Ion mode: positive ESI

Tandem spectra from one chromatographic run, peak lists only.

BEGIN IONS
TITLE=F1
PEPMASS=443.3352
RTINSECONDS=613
115.9596 9
137.0576 14
159.0837 7
195.1005 8
231.0885 8
235.1203 8
267.0809 7
357.0496 13
382.0105 9
396.9034 9
415.9881 7
441.2135 9
441.2502 8
443.3358 100
END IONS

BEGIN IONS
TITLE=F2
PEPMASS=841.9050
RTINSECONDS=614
331.2151 8
409.7720 10
732.0333 8
789.5526 13
797.8024 8
837.8995 12
838.2012 10
838.5621 17
839.5645 10
839.6739 8
839.9450 11
840.0468 10
840.3320 17
841.9149 100
END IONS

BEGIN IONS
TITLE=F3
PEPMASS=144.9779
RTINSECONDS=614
121.0027 3
121.9654 100
123.9631 5
131.9623 22
144.9816 30
END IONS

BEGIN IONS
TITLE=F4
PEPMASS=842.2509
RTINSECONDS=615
99.0797 12
123.1134 15
267.1775 13
305.8780 11
316.8857 11
403.9525 15
697.1253 13
796.8045 11
797.0590 11
840.3201 24
840.3660 11
840.5895 20
840.6605 14
842.2508 100
END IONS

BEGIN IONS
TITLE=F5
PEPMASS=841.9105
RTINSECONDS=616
117.0939 10
296.9355 10
380.2550 12
671.9598 10
677.8141 11
818.9202 12
837.5444 11
837.6695 11
838.2197 28
838.5758 24
840.0661 11
840.2673 17
840.3459 14
841.9012 100
END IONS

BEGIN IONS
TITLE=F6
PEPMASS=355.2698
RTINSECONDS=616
97.0282 53
295.1475 44
353.3295 51
353.3522 100
END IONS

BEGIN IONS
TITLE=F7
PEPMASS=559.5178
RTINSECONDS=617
101.0672 12
115.0727 7
217.0147 6
247.0200 7
293.1335 7
307.8190 7
445.1952 7
499.2737 11
514.2056 7
556.2864 7
557.0214 7
557.2926 9
557.4626 8
559.5189 100
END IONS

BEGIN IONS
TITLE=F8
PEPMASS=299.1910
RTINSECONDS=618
149.9814 76
243.1330 80
253.1770 80
280.1804 84
297.2400 100
END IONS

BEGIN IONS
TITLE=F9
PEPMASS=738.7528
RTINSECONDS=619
87.0408 18
267.1741 17
307.1601 16
308.1377 17
322.2240 23
375.8890 17
416.3187 19
445.3147 19
481.3920 20
612.3779 22
691.7379 19
715.7988 18
736.7623 20
738.7614 100
END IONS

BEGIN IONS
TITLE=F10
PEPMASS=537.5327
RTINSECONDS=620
203.0463 4
281.2926 25
282.2796 88
283.2836 21
299.3038 14
310.9536 5
385.0728 4
395.0110 5
489.8076 4
499.3255 5
520.5588 5
535.3068 10
535.5195 4
537.5398 100
END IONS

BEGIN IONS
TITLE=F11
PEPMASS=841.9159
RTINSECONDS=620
217.1865 8
788.8660 8
796.8025 8
837.5590 19
837.8833 14
838.2408 15
838.3714 8
838.5659 10
839.1005 17
839.2856 14
839.9237 9
840.0833 11
840.3290 25
841.9196 100
END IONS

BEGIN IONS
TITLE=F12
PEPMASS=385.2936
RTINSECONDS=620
80.9477 8
179.0679 7
197.0796 7
201.0360 6
255.1227 6
324.0966 7
326.0027 7
383.0223 5
383.1896 6
383.2167 6
383.2433 14
383.2786 23
383.3293 15
385.2881 100
END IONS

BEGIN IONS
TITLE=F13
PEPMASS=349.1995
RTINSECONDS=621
147.0458 37
173.0799 40
181.9524 52
184.8817 27
189.1232 37
206.9836 33
212.8528 34
236.9432 38
237.1109 40
238.9066 27
289.0907 33
291.1600 45
317.0303 37
347.1742 100
END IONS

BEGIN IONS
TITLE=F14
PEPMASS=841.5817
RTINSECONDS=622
242.1099 9
331.2048 9
351.2257 11
545.3964 11
786.4039 9
796.5552 9
823.2213 11
835.0978 18
837.5646 21
837.9053 53
838.2311 22
838.5840 35
839.9266 11
841.5801 100
END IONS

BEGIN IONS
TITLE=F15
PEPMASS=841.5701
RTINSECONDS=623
89.0580 34
239.1119 36
331.2289 47
495.3167 37
642.3482 39
786.9877 35
797.0495 47
837.5854 64
837.8940 100
838.2326 93
838.5625 47
839.3934 37
839.5710 37
839.6405 38
END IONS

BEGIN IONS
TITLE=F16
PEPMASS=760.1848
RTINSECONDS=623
237.1564 19
315.2230 24
357.1627 18
463.0684 23
465.9550 22
467.2996 29
507.7449 24
605.4062 18
703.0248 20
740.7540 25
755.1389 29
758.1530 21
758.5388 24
760.1760 100
END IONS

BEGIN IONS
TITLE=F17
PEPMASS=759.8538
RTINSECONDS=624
117.9636 6
217.1087 6
292.0512 6
305.1009 7
574.8901 8
635.4205 7
683.8420 9
703.9551 8
726.5271 8
740.8469 6
750.4667 8
756.5098 22
756.9507 8
759.8578 100
END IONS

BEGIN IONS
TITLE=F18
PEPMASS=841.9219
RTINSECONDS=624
81.0315 9
308.1621 8
437.7905 9
467.3340 13
760.5173 9
837.9052 37
838.5745 18
838.7541 9
838.8942 9
839.1096 11
839.2148 9
840.2580 17
840.3347 11
841.9166 100
END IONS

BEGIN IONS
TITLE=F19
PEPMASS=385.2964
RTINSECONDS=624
111.0055 5
138.0627 5
149.0566 8
163.0038 6
195.0867 6
196.0737 7
255.1127 13
294.0538 6
338.3415 7
339.3362 7
352.2103 8
383.2021 13
383.2706 10
385.2934 100
END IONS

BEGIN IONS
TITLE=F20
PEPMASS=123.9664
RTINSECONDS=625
84.0615 52
123.9631 100
END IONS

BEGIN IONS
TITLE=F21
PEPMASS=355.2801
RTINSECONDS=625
80.9409 4
125.0194 3
199.1325 4
209.8726 5
215.0837 4
216.9593 4
289.1805 4
290.8395 5
310.3048 7
353.1187 4
353.3083 5
353.3432 10
355.2823 100
END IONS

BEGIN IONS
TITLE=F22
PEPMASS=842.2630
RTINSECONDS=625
243.1610 21
670.4673 19
797.3019 21
797.4829 18
826.7439 18
837.5596 30
837.8951 19
838.3790 21
838.5840 33
838.7488 18
839.5536 18
840.3167 36
840.6014 28
842.2523 100
END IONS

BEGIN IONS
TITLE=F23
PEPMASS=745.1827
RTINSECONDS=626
117.0916 14
197.0809 14
248.1658 20
259.8489 15
278.1905 15
292.7009 16
341.1618 16
724.7446 25
741.4987 27
741.6361 22
742.4967 22
743.2872 16
743.4822 16
745.1735 100
END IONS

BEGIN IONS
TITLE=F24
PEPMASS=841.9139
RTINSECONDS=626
548.3597 10
641.3846 12
679.4637 10
811.7958 10
837.5676 23
837.9077 20
838.2352 26
838.5602 10
838.8995 12
839.1128 11
839.2143 12
840.2647 11
840.3315 17
841.9180 100
END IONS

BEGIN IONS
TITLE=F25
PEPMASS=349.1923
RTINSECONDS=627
161.0940 41
181.0846 30
219.0958 28
230.8401 30
251.1527 21
283.0350 30
289.0273 21
347.1339 37
347.1758 100
END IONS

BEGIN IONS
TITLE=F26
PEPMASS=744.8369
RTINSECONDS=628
153.0144 7
279.1806 7
380.7692 8
415.2800 8
525.8498 10
554.3654 11
602.9166 7
688.9046 7
725.1933 7
738.7225 7
741.8240 8
742.5426 9
743.1879 9
744.8402 100
END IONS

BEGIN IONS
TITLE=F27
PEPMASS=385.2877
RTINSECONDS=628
90.9751 6
123.0449 4
133.0091 4
139.0604 4
180.9939 4
211.1191 5
217.0738 4
228.8673 6
247.1033 4
315.1212 5
339.0493 4
383.1601 6
383.2784 17
385.2922 100
END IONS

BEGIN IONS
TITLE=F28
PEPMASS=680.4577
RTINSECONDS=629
115.0753 25
123.0389 18
164.0083 17
278.9403 27
282.2845 19
403.2018 21
467.8475 18
473.2262 17
499.0310 19
516.9685 17
621.4167 19
673.7943 22
678.1166 27
680.4664 100
END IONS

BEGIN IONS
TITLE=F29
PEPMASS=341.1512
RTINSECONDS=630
90.9782 53
121.1008 69
209.0665 44
216.0564 72
229.0773 64
283.1115 64
283.1380 44
301.0229 56
317.0028 58
339.1783 53
339.2558 50
341.1492 100
END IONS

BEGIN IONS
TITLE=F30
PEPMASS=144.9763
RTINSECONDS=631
102.9536 2
121.9661 100
123.9604 12
131.9615 30
133.9607 3
END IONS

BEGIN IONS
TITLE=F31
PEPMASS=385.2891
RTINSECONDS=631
93.0301 5
151.0709 4
168.0375 4
181.0814 10
185.1151 5
205.1189 4
235.1392 5
311.1447 4
319.1847 4
325.1265 4
383.1632 5
383.2071 4
383.2737 13
385.2915 100
END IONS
